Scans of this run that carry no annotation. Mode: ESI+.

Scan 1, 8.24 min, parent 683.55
158.96 [1130]
189.10 [961]
216.92 [1111]
373.34 [1017]
439.18 [1224]
552.29 [998]
648.92 [1017]
683.44 [1111]
683.55 [10000]
683.60 [2788]

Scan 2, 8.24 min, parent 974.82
158.96 [5000]
194.01 [2522]
226.95 [10000]
288.10 [2354]
362.91 [3445]
362.94 [3320]
418.19 [2605]
430.91 [5586]
547.48 [2732]
678.93 [2437]

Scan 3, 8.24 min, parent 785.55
50.93 [3147]
158.96 [4439]
225.04 [3092]
226.95 [4551]
371.88 [2923]
420.86 [3485]
436.39 [3371]
585.43 [3092]
756.50 [3092]
785.56 [10000]

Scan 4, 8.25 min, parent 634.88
101.74 [1583]
115.17 [1611]
158.96 [10000]
226.95 [6611]
365.15 [1639]
632.44 [2056]
632.93 [1917]
633.12 [2583]
633.17 [2056]
634.92 [1555]

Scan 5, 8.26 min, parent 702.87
47.52 [1942]
158.96 [7003]
226.95 [10000]
227.95 [1911]
301.21 [2070]
309.97 [1911]
362.92 [2643]
699.47 [2802]
700.45 [2293]
700.97 [2134]

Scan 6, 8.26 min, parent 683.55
124.08 [1993]
193.08 [1748]
286.12 [1853]
336.94 [1853]
339.87 [2168]
547.42 [1714]
626.11 [2098]
681.55 [3357]
683.45 [1993]
683.54 [10000]

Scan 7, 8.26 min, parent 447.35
178.99 [10000]
192.11 [3750]
235.10 [4338]
343.70 [4412]
387.30 [3677]
445.33 [4043]
445.34 [4485]
445.36 [4043]
447.24 [4043]
447.29 [5146]

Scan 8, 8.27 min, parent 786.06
45.15 [2864]
226.95 [3501]
242.92 [2681]
301.24 [2681]
321.14 [2637]
359.31 [3044]
362.92 [2773]
400.98 [3181]
417.84 [3137]
786.05 [10000]

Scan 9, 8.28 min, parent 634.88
158.96 [3721]
182.14 [1809]
226.95 [10000]
264.12 [2048]
395.33 [2286]
409.28 [1980]
432.28 [2014]
576.49 [3037]
632.51 [2184]
632.93 [4470]

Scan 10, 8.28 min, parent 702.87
147.82 [1638]
158.96 [2055]
165.60 [1638]
199.08 [1527]
226.95 [10000]
235.15 [1638]
430.91 [1860]
699.53 [2194]
699.98 [3332]
700.94 [1778]

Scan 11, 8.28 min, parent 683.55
60.34 [1166]
150.05 [1189]
160.04 [1235]
311.08 [1235]
379.29 [1189]
639.39 [1376]
681.45 [1166]
681.54 [1305]
683.42 [1166]
683.54 [10000]

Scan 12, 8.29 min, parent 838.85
148.11 [3020]
158.96 [7925]
226.95 [10000]
241.05 [2546]
294.94 [2737]
300.72 [3020]
301.24 [2546]
362.92 [5142]
443.27 [2546]
837.30 [3066]

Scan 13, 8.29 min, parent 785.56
189.13 [2665]
226.95 [4345]
266.89 [2665]
301.21 [3927]
302.26 [2617]
420.85 [3085]
425.24 [2665]
782.22 [3364]
783.49 [3553]
785.55 [10000]

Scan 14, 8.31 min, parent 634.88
158.96 [9380]
214.22 [2871]
219.14 [2678]
226.95 [10000]
380.20 [2583]
421.27 [2632]
632.44 [6030]
632.93 [4402]
633.05 [2727]
635.07 [3110]

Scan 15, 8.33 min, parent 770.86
90.97 [2590]
149.04 [2117]
158.96 [3760]
189.11 [1935]
225.07 [2007]
226.95 [10000]
349.21 [2153]
361.18 [2007]
362.93 [3723]
492.30 [2408]

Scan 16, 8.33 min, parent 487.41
205.12 [6104]
207.05 [5972]
226.94 [5845]
259.13 [5845]
261.03 [6494]
306.18 [5845]
431.29 [6235]
485.29 [7144]
487.32 [8960]
487.38 [10000]

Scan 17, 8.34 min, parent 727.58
136.11 [2452]
158.96 [6084]
226.95 [2642]
491.31 [2595]
685.43 [4246]
724.49 [3726]
725.36 [2688]
725.81 [2737]
727.48 [3538]
727.57 [10000]

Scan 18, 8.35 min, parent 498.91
158.96 [10000]
169.83 [3511]
226.95 [7085]
318.73 [3154]
332.42 [3035]
333.14 [2798]
361.27 [3394]
417.25 [3394]
485.39 [3096]
496.81 [3333]

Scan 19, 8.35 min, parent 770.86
158.96 [4092]
218.91 [1364]
226.95 [10000]
228.96 [1444]
284.61 [1390]
362.93 [3289]
571.49 [1417]
770.52 [2406]
770.84 [1417]
770.89 [1658]

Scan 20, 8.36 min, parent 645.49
330.89 [3286]
361.14 [2817]
431.36 [2771]
438.79 [3567]
459.31 [2441]
488.88 [2488]
642.54 [3052]
642.77 [2722]
645.48 [10000]
645.58 [3098]

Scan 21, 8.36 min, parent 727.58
362.93 [2406]
435.33 [1959]
458.15 [1959]
685.44 [2510]
686.44 [2646]
712.70 [2200]
723.10 [2062]
725.57 [3298]
727.33 [2681]
727.56 [10000]

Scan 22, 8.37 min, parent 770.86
158.97 [3572]
226.95 [10000]
228.48 [1495]
294.94 [1317]
362.93 [1428]
430.91 [1719]
441.89 [1295]
510.77 [1317]
555.34 [1250]
770.53 [1608]

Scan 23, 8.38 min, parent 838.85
109.99 [1382]
226.95 [10000]
294.94 [1405]
362.93 [4309]
369.20 [1359]
430.91 [3701]
681.51 [1288]
799.62 [1686]
837.14 [1545]
838.54 [1265]

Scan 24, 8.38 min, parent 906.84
91.81 [3291]
158.97 [6089]
226.95 [6025]
235.12 [3604]
362.92 [3604]
430.91 [10000]
498.89 [4534]
528.40 [3354]
769.06 [3850]
903.60 [5464]

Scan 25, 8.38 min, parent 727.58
126.97 [3315]
270.25 [2664]
561.36 [2771]
602.53 [3098]
668.43 [3098]
685.45 [5220]
723.48 [3750]
725.35 [5161]
725.51 [3533]
727.57 [10000]

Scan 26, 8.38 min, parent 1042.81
226.95 [10000]
242.91 [3132]
310.99 [2891]
362.92 [6685]
362.97 [3013]
430.91 [5239]
441.30 [2832]
480.87 [2952]
725.46 [3313]
1042.43 [2832]

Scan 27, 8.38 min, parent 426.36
133.00 [1931]
133.05 [3433]
149.04 [10000]
151.03 [2404]
168.05 [2532]
193.15 [2661]
219.84 [1846]
251.20 [2231]
301.15 [2017]
408.38 [2231]

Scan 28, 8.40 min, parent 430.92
90.98 [3203]
158.96 [4182]
169.05 [3464]
171.74 [3269]
209.08 [3660]
226.95 [10000]
333.21 [3203]
363.19 [3137]
367.98 [3203]
431.27 [5229]

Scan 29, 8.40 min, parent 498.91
142.14 [3538]
151.12 [3674]
153.27 [3469]
158.96 [10000]
289.19 [4219]
307.27 [3333]
352.21 [3469]
371.25 [3674]
391.21 [3401]
443.33 [4761]

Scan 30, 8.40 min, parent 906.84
89.41 [2014]
158.64 [1805]
158.96 [2986]
158.99 [1909]
226.95 [10000]
362.93 [5381]
430.92 [5347]
498.92 [1771]
837.31 [1875]
904.06 [1841]

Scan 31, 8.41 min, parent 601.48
123.04 [1875]
162.95 [1805]
165.08 [1771]
277.15 [2048]
402.41 [1979]
545.43 [2466]
599.44 [3506]
599.55 [3230]
601.47 [10000]
601.51 [2952]

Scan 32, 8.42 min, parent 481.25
57.64 [1901]
128.95 [2053]
213.01 [1749]
224.06 [1674]
228.96 [2244]
295.15 [2015]
314.92 [1635]
335.14 [1901]
337.06 [1863]
481.25 [10000]

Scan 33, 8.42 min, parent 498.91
57.26 [2500]
147.01 [2090]
158.96 [10000]
226.95 [3853]
436.20 [2131]
443.35 [3811]
496.33 [2336]
496.84 [2377]
496.91 [2583]
497.25 [3564]

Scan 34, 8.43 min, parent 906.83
90.99 [2014]
157.12 [1873]
158.96 [4275]
176.61 [1873]
226.95 [10000]
362.93 [3569]
430.91 [5762]
553.32 [1908]
903.11 [2085]
904.65 [1943]

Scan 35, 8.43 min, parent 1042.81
223.07 [1132]
226.95 [10000]
270.97 [1027]
301.22 [1279]
362.92 [3921]
362.97 [1257]
371.20 [964]
430.91 [2620]
639.36 [1153]
726.79 [1132]

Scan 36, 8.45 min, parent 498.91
101.02 [2952]
158.96 [10000]
177.99 [3193]
181.09 [3855]
198.09 [2891]
226.95 [5664]
226.98 [3013]
298.92 [5122]
473.29 [2952]
496.33 [3735]

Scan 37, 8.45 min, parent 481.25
137.10 [4092]
223.08 [4092]
277.14 [4456]
337.28 [5635]
415.20 [3909]
425.20 [4272]
467.32 [4546]
479.28 [4182]
479.32 [6001]
481.26 [10000]

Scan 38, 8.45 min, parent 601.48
97.57 [5728]
153.06 [5435]
226.95 [7866]
311.67 [5923]
331.23 [5728]
576.04 [8350]
597.71 [6309]
599.44 [10000]
599.54 [5825]
601.40 [7183]

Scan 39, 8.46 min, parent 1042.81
103.55 [1805]
226.95 [10000]
239.09 [1805]
243.06 [1404]
362.93 [2350]
430.92 [2778]
432.92 [1461]
498.89 [1404]
499.90 [1776]
779.25 [1548]

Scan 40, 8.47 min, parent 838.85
158.96 [3684]
172.15 [2549]
183.05 [1456]
226.95 [10000]
235.20 [1263]
362.92 [3918]
406.90 [1285]
835.27 [1263]
836.28 [1649]
836.45 [1649]

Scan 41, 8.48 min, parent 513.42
158.96 [2452]
179.01 [2212]
223.98 [2788]
226.94 [2115]
243.94 [2404]
273.08 [2115]
415.20 [2260]
453.35 [2212]
513.31 [2307]
513.42 [10000]

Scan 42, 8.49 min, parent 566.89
73.36 [2247]
158.96 [9907]
226.95 [10000]
251.13 [2477]
284.26 [2385]
311.23 [2294]
385.18 [2432]
497.35 [2385]
564.85 [2339]
565.36 [2981]

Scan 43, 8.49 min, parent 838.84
148.11 [1646]
158.96 [2195]
226.95 [10000]
294.94 [1571]
307.33 [1421]
362.93 [3066]
385.08 [1396]
430.91 [2219]
628.74 [1421]
838.61 [1497]

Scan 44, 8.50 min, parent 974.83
135.29 [2384]
226.95 [10000]
294.93 [2153]
362.93 [7075]
362.98 [2732]
430.91 [5347]
466.79 [2461]
566.87 [2269]
971.63 [2384]
973.23 [2461]

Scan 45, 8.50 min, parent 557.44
91.20 [5933]
158.96 [8682]
207.12 [5825]
245.21 [6812]
258.89 [7363]
555.45 [5605]
555.48 [7031]
557.30 [8350]
557.42 [10000]
557.49 [6152]

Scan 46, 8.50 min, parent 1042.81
149.06 [3032]
173.17 [3191]
192.66 [2874]
226.95 [10000]
301.22 [3669]
362.93 [3989]
401.11 [2979]
430.92 [6597]
498.89 [3882]
656.44 [2925]

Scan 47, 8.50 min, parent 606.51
130.96 [2959]
135.00 [4133]
226.95 [3418]
402.30 [3315]
603.40 [4746]
603.47 [4541]
604.75 [3315]
606.40 [8164]
606.51 [7754]
606.90 [10000]

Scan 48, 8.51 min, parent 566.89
64.56 [2646]
90.98 [2487]
146.25 [3599]
158.96 [10000]
169.10 [3386]
226.95 [9419]
283.28 [2646]
326.14 [3015]
412.36 [2698]
564.41 [4021]

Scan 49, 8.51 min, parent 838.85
158.96 [3152]
226.95 [10000]
227.00 [1439]
294.93 [2109]
362.92 [5186]
430.91 [2085]
485.73 [1564]
735.62 [1340]
836.47 [2208]
838.59 [1862]

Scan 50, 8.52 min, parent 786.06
158.96 [3414]
226.95 [7188]
242.92 [3011]
301.22 [3053]
451.26 [2369]
460.35 [2970]
562.32 [2248]
782.23 [2329]
786.05 [10000]
786.35 [2248]

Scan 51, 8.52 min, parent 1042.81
157.75 [1456]
158.97 [2354]
226.95 [10000]
270.98 [1541]
277.14 [1316]
395.15 [1344]
430.91 [3333]
566.89 [1709]
669.78 [1400]
800.72 [1597]

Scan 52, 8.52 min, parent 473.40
125.06 [2671]
135.00 [3621]
172.11 [2942]
175.04 [2986]
203.06 [2307]
263.11 [2307]
331.26 [2354]
471.36 [2354]
473.39 [10000]
473.44 [2942]

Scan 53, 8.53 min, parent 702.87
120.64 [1088]
135.00 [1316]
158.96 [10000]
226.95 [6421]
264.13 [1105]
277.12 [1070]
294.94 [1140]
362.93 [1246]
445.38 [1123]
571.20 [1193]

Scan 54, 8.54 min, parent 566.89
45.60 [1578]
158.97 [3552]
162.94 [1908]
169.05 [1743]
171.94 [1710]
226.95 [10000]
293.18 [1644]
322.87 [1941]
443.24 [1547]
565.38 [1743]

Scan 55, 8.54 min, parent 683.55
149.04 [909]
167.06 [1004]
226.95 [1364]
357.20 [1023]
379.92 [966]
485.39 [947]
626.41 [1212]
683.54 [10000]
683.62 [1628]
683.81 [1231]

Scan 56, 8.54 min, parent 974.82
158.96 [4482]
226.95 [10000]
294.95 [2720]
298.92 [2452]
308.99 [2299]
362.92 [4636]
430.91 [4597]
431.92 [2720]
498.88 [3601]
975.14 [3181]

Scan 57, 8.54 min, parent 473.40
135.01 [2678]
241.04 [2917]
263.04 [2678]
305.09 [3035]
307.10 [2856]
355.63 [3511]
403.32 [3274]
471.37 [4048]
473.35 [7441]
473.40 [10000]

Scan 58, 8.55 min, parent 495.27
73.12 [1058]
86.37 [1079]
96.50 [1204]
158.96 [1639]
209.11 [1141]
226.97 [1141]
260.84 [1100]
270.32 [975]
439.20 [996]
495.26 [10000]

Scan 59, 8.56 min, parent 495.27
90.97 [722]
158.97 [1797]
183.17 [692]
212.24 [799]
216.92 [784]
226.95 [1383]
256.08 [692]
439.20 [1321]
483.37 [829]
495.26 [10000]

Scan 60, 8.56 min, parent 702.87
87.09 [1248]
158.97 [5635]
187.61 [1372]
226.95 [10000]
269.16 [1393]
356.08 [1206]
366.49 [1289]
699.45 [1393]
699.56 [1248]
699.97 [1517]

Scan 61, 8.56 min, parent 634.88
63.09 [1339]
111.04 [1575]
128.96 [1339]
158.96 [6509]
226.95 [10000]
420.86 [1339]
599.41 [1365]
631.29 [1470]
632.43 [2100]
635.17 [1680]

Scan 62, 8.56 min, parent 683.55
47.73 [1055]
203.14 [972]
226.96 [1356]
311.29 [1340]
681.54 [1089]
681.58 [1005]
683.45 [2061]
683.54 [10000]
683.63 [1859]
683.66 [1390]

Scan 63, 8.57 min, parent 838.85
158.96 [3962]
172.15 [2693]
226.95 [10000]
227.96 [2725]
294.95 [2415]
362.93 [6997]
430.92 [3064]
446.16 [1981]
836.52 [2446]
837.19 [2477]

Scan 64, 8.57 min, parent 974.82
117.81 [2573]
158.97 [2988]
172.15 [2490]
226.95 [10000]
362.93 [4482]
363.92 [2781]
430.92 [4067]
566.88 [2698]
694.29 [2781]
971.16 [2656]

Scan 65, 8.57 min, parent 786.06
82.91 [2030]
158.97 [4359]
175.97 [2330]
226.95 [2292]
282.89 [2030]
305.25 [2143]
379.92 [2668]
428.05 [2143]
459.37 [2030]
786.05 [10000]

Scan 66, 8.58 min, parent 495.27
54.18 [2791]
133.99 [3489]
151.08 [3257]
154.76 [3081]
158.93 [3022]
158.96 [10000]
160.11 [2849]
192.28 [2849]
320.88 [3257]
495.27 [9478]

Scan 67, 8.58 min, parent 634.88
158.96 [10000]
162.94 [1757]
210.93 [1824]
226.95 [6826]
283.26 [2433]
283.79 [1757]
309.17 [2028]
321.16 [1757]
362.93 [1993]
481.30 [2297]

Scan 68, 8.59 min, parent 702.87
158.96 [6016]
159.97 [2646]
226.91 [1860]
226.95 [10000]
294.95 [1831]
342.44 [1570]
362.92 [1774]
430.92 [1774]
464.41 [1541]
702.47 [2413]

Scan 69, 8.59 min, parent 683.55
149.05 [1334]
221.07 [953]
226.96 [1421]
271.13 [919]
323.88 [901]
401.19 [919]
471.38 [884]
681.51 [1022]
683.42 [970]
683.54 [10000]

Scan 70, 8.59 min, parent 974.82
93.35 [1603]
158.96 [3315]
226.95 [10000]
228.96 [1685]
362.92 [4060]
430.91 [4060]
481.27 [1409]
498.90 [3123]
973.26 [1824]
975.18 [1796]

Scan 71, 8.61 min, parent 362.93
133.08 [2847]
158.96 [10000]
173.13 [3723]
213.11 [3140]
251.18 [3357]
301.15 [3577]
302.23 [3140]
361.22 [3066]
361.28 [3430]
363.15 [3577]

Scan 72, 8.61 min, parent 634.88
145.42 [1772]
158.96 [7246]
196.58 [1868]
214.11 [2974]
226.95 [10000]
227.96 [1772]
472.78 [1962]
632.46 [1930]
632.53 [1804]
632.64 [2913]

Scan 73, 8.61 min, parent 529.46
158.97 [2000]
200.97 [2246]
302.74 [1754]
333.27 [2808]
363.19 [2000]
380.15 [1719]
527.44 [1754]
529.36 [2070]
529.45 [10000]
529.54 [2000]

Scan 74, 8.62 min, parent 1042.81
158.96 [3037]
226.95 [10000]
272.00 [2227]
329.25 [2267]
362.93 [5103]
430.90 [2389]
498.88 [2632]
579.05 [2267]
634.87 [2227]
1042.71 [2307]

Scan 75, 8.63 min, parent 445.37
123.04 [1267]
128.96 [1177]
203.11 [1923]
260.68 [1335]
333.03 [1177]
341.18 [1177]
375.24 [1177]
443.33 [3257]
445.31 [1697]
445.37 [10000]

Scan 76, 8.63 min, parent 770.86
158.97 [4441]
226.95 [10000]
232.02 [1692]
331.28 [1873]
362.93 [2235]
514.46 [1602]
685.37 [1813]
738.49 [1661]
767.62 [1752]
770.54 [2778]

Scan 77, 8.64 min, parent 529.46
173.08 [2178]
384.01 [2419]
399.21 [2097]
474.39 [2542]
527.36 [2097]
527.45 [2742]
527.53 [2379]
529.31 [3911]
529.37 [3669]
529.45 [10000]

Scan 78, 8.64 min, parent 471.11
116.06 [5962]
117.06 [2778]
119.10 [2474]
166.26 [2424]
172.12 [10000]
182.04 [2524]
269.17 [2524]
284.03 [2627]
286.03 [3789]
471.15 [2576]

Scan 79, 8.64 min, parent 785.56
226.94 [4082]
247.17 [1871]
362.93 [2517]
445.37 [2722]
515.36 [1871]
782.19 [3401]
783.17 [3708]
785.18 [1837]
785.55 [10000]
785.61 [1871]

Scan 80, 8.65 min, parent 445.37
135.04 [1227]
160.98 [1653]
226.96 [1653]
387.27 [1306]
405.18 [1281]
443.34 [1947]
445.20 [1227]
445.32 [1200]
445.36 [10000]
445.44 [1200]

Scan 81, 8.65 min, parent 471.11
69.07 [1770]
116.05 [3726]
129.15 [1802]
141.08 [1677]
172.12 [10000]
173.12 [5186]
174.12 [1615]
288.02 [1646]
321.16 [1615]
415.29 [1708]

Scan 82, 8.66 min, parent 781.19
226.95 [3369]
289.16 [3425]
625.73 [3867]
715.28 [3206]
778.38 [5303]
778.40 [3369]
778.42 [3259]
779.40 [4309]
781.19 [10000]
781.51 [3535]

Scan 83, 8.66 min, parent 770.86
118.25 [1644]
158.96 [2306]
226.95 [10000]
285.01 [1301]
353.08 [1210]
362.92 [2625]
391.23 [1256]
440.95 [1461]
713.54 [1644]
767.76 [1278]

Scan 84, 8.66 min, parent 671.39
167.05 [1405]
264.94 [967]
482.32 [952]
668.55 [1072]
669.33 [891]
669.42 [922]
669.57 [1148]
669.71 [876]
671.38 [10000]
671.49 [936]

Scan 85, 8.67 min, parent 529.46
189.01 [2566]
277.09 [2610]
329.25 [2700]
483.28 [2345]
485.45 [2301]
487.30 [3628]
527.39 [2434]
529.41 [3274]
529.45 [10000]
529.53 [2522]

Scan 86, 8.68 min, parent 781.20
158.97 [4124]
222.10 [2449]
226.95 [4448]
325.17 [2367]
357.08 [3713]
778.39 [4163]
778.57 [3225]
779.37 [2367]
779.51 [4695]
781.18 [10000]

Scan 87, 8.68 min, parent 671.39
167.06 [982]
191.14 [765]
226.95 [854]
473.37 [867]
542.92 [778]
605.27 [765]
669.48 [765]
669.52 [1033]
671.38 [10000]
671.46 [1327]

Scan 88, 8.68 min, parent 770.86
46.95 [2095]
136.52 [1959]
158.96 [5000]
209.12 [2263]
226.95 [10000]
294.94 [2230]
362.92 [3379]
407.97 [2230]
543.39 [2332]
768.15 [2028]

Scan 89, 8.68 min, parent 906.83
149.05 [3127]
158.97 [5977]
226.95 [10000]
227.96 [2600]
259.17 [1703]
294.94 [2198]
298.91 [1826]
362.93 [3560]
430.91 [3281]
903.13 [1919]

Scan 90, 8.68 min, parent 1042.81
226.95 [10000]
340.92 [1931]
362.93 [4175]
363.00 [2150]
430.91 [4207]
431.92 [2336]
498.89 [2898]
566.86 [2212]
566.89 [2087]
676.81 [2056]

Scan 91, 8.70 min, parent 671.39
149.04 [1385]
226.95 [1256]
340.34 [1581]
557.86 [764]
585.75 [764]
652.78 [997]
669.46 [816]
671.38 [10000]
671.54 [958]
671.55 [868]

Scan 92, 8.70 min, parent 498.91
158.97 [10000]
213.02 [3198]
226.95 [3552]
279.12 [2284]
295.14 [2284]
437.21 [2944]
496.30 [2539]
496.82 [2488]
497.27 [3552]
499.30 [2488]

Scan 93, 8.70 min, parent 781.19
226.95 [3342]
266.29 [1742]
280.88 [1658]
357.07 [2135]
778.39 [1995]
778.45 [2585]
779.39 [1798]
781.03 [1770]
781.19 [10000]
781.45 [1854]

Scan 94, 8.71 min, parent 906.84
135.00 [1390]
158.96 [2292]
225.04 [1732]
226.95 [10000]
246.13 [1366]
328.50 [1464]
338.91 [1390]
362.92 [2366]
430.91 [3999]
566.88 [1659]

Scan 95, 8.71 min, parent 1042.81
126.13 [2871]
222.32 [3586]
226.95 [10000]
228.96 [3140]
281.05 [2288]
362.93 [6997]
382.34 [2332]
430.91 [7622]
431.10 [2332]
634.86 [2422]

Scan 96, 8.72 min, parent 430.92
158.97 [10000]
169.04 [5200]
227.02 [4700]
261.12 [5400]
261.15 [4900]
317.16 [5801]
365.20 [5200]
373.34 [5601]
429.33 [5200]
431.31 [7402]

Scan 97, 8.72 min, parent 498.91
66.22 [9385]
139.08 [5928]
158.96 [10000]
159.96 [6543]
162.94 [5928]
226.96 [9878]
227.96 [6543]
230.93 [7900]
367.20 [7036]
499.31 [6172]

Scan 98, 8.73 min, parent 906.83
141.42 [1530]
149.09 [1853]
158.97 [2793]
212.71 [1705]
226.95 [10000]
362.92 [2588]
424.83 [1824]
430.91 [2294]
488.17 [1559]
903.69 [1588]

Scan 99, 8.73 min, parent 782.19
226.95 [7525]
330.86 [6878]
359.03 [7419]
367.21 [6343]
371.16 [7202]
779.66 [6555]
780.37 [10000]
780.66 [6449]
782.18 [7848]
782.50 [7743]

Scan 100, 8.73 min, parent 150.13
45.00 [5483]
68.78 [4731]
70.23 [5698]
103.05 [4731]
106.06 [10000]
120.08 [4517]
121.08 [5269]
133.07 [8066]
134.08 [5483]
135.10 [8281]

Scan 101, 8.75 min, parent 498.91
129.08 [6831]
135.01 [5977]
158.96 [10000]
173.12 [6709]
191.17 [5854]
221.13 [6587]
226.95 [8291]
227.58 [6343]
418.31 [5488]
496.33 [5854]

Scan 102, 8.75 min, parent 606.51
149.05 [2781]
201.04 [2727]
217.11 [2834]
221.08 [2727]
320.21 [2888]
352.16 [2673]
371.16 [2942]
495.31 [2888]
543.48 [2673]
606.51 [10000]

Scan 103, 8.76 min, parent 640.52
117.09 [2348]
226.96 [3870]
283.26 [2391]
438.29 [2522]
553.98 [2391]
600.05 [2434]
620.39 [2477]
622.74 [2522]
640.42 [3913]
640.52 [10000]

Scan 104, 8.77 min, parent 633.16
51.02 [1105]
158.96 [2942]
226.95 [6802]
227.04 [1411]
361.02 [1241]
630.49 [1428]
631.44 [1752]
631.55 [1276]
633.15 [10000]
633.22 [2159]

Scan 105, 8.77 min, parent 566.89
51.87 [2217]
90.98 [2261]
158.96 [5220]
188.99 [2305]
217.89 [2566]
226.95 [10000]
269.22 [2261]
466.30 [2305]
563.39 [2391]
564.64 [2217]

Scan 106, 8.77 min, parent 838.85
66.93 [1418]
139.26 [1349]
158.96 [4722]
226.95 [10000]
269.17 [1349]
362.92 [3557]
430.91 [3652]
576.45 [1326]
838.59 [2047]
839.18 [2279]

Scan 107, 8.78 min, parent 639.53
158.96 [2019]
218.13 [1068]
225.12 [1282]
282.27 [1029]
371.16 [1146]
636.13 [1417]
636.16 [1417]
637.15 [1204]
637.69 [1068]
639.52 [10000]

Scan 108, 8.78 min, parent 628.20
223.06 [4194]
226.05 [8335]
267.00 [7124]
281.05 [7642]
285.01 [8335]
287.01 [7700]
299.06 [10000]
355.07 [9771]
356.08 [4368]
359.03 [3794]

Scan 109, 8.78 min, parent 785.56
64.44 [3935]
184.06 [3444]
185.14 [3115]
226.95 [8144]
284.88 [2897]
397.14 [2841]
400.83 [3552]
783.59 [3607]
784.00 [4209]
785.54 [10000]

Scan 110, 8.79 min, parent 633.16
88.51 [858]
158.96 [3215]
225.03 [1425]
226.95 [10000]
284.26 [1256]
299.07 [1072]
358.07 [950]
631.48 [1317]
633.15 [5010]
633.46 [1103]

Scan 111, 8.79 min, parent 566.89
90.98 [4607]
158.96 [8481]
226.95 [10000]
227.96 [2922]
228.95 [2754]
276.06 [2810]
367.87 [2810]
526.41 [2922]
564.33 [5000]
565.35 [3652]

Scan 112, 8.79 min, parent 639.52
88.70 [1136]
100.39 [1074]
104.67 [1136]
120.58 [1095]
168.04 [1074]
180.98 [1281]
371.16 [1095]
636.14 [1157]
639.39 [1240]
639.51 [10000]

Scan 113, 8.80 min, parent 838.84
158.96 [5962]
226.95 [10000]
362.93 [2578]
368.91 [1606]
430.91 [4453]
498.91 [1727]
836.46 [1898]
837.29 [1558]
838.58 [2529]
839.08 [1484]

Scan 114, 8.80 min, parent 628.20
117.09 [3750]
223.07 [4407]
226.05 [9604]
267.99 [4407]
281.05 [4343]
299.06 [7563]
355.07 [10000]
356.06 [5063]
625.42 [4211]
626.42 [4211]

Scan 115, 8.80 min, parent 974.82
158.97 [2379]
170.54 [2330]
211.03 [2766]
226.95 [9175]
270.98 [4514]
362.92 [10000]
362.98 [2573]
430.91 [5532]
478.97 [2524]
975.15 [2671]

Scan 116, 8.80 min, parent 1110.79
135.00 [3179]
158.96 [4871]
193.10 [3179]
217.65 [2666]
226.95 [10000]
294.93 [3179]
363.93 [2820]
430.91 [2871]
939.17 [3076]
1111.09 [3179]

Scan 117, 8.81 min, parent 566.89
65.55 [2297]
158.97 [9360]
226.95 [10000]
230.92 [2170]
294.96 [2000]
337.18 [2042]
404.15 [2297]
406.88 [2681]
564.38 [5063]
564.63 [2128]

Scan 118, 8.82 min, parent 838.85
158.96 [2910]
226.95 [10000]
226.99 [2089]
294.94 [1902]
362.93 [7417]
430.91 [2559]
431.92 [2888]
499.89 [1877]
838.51 [2253]
838.61 [2441]

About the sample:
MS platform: maXis
Run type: blank
Study: ICBG Stuffs Upload
MassIVE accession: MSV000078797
